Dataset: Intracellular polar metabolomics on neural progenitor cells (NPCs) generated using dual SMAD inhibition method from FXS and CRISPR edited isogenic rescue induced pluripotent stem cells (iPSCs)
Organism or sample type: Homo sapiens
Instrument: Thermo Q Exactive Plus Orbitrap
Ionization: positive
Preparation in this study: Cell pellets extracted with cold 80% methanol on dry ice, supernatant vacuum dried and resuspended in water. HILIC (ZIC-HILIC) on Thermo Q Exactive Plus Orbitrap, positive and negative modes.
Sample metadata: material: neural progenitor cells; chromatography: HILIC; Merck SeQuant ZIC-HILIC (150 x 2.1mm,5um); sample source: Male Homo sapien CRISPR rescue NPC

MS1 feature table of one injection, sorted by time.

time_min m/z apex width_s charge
6.33 180.087 8.5e4 43 -
6.33 160.901 7.0e4 34 -
6.33 257.074 6.5e4 9 -
6.33 147.149 6.0e4 23 -
6.35 143.118 2.4e5 20 -
6.35 177.095 6.9e4 49 -
6.35 116.144 6.5e4 23 -
6.38 139.123 7.3e5 69 -
6.38 98.072 3.5e5 77 -
6.38 99.092 2.7e5 97 -
6.38 142.097 2.4e5 97 -
6.38 208.144 2.2e5 106 -
6.38 145.097 2.2e5 122 -
6.38 230.140 1.7e5 52 -
6.38 184.181 1.6e5 104 -
6.38 121.076 1.3e5 99 -
6.38 190.120 1.3e5 17 -
6.38 215.139 1.1e5 93 -
6.38 190.144 7.9e4 20 -
6.38 224.139 7.1e4 14 -
6.40 114.092 3.6e5 81 -
6.40 150.077 2.7e5 16 -
6.40 198.123 2.1e5 36 -
6.40 217.118 1.8e5 26 -
6.40 220.040 8.9e4 56 -
6.40 182.085 8.8e4 17 -
6.40 206.129 8.7e4 66 -
6.40 156.077 8.2e4 20 -
6.40 178.072 7.5e4 46 -
6.40 178.097 6.9e4 39 -
6.40 89.072 6.7e4 17 -
6.40 200.237 5.8e4 23 -
6.42 244.079 5.9e5 19 -
6.42 170.092 2.6e5 17 -
6.42 162.050 2.4e5 14 -
6.42 118.092 2.3e5 13 -
6.42 155.081 2.1e5 76 -
6.42 225.123 6.8e4 40 -
6.42 200.058 6.0e4 7 -
6.45 130.086 4.0e5 29 -
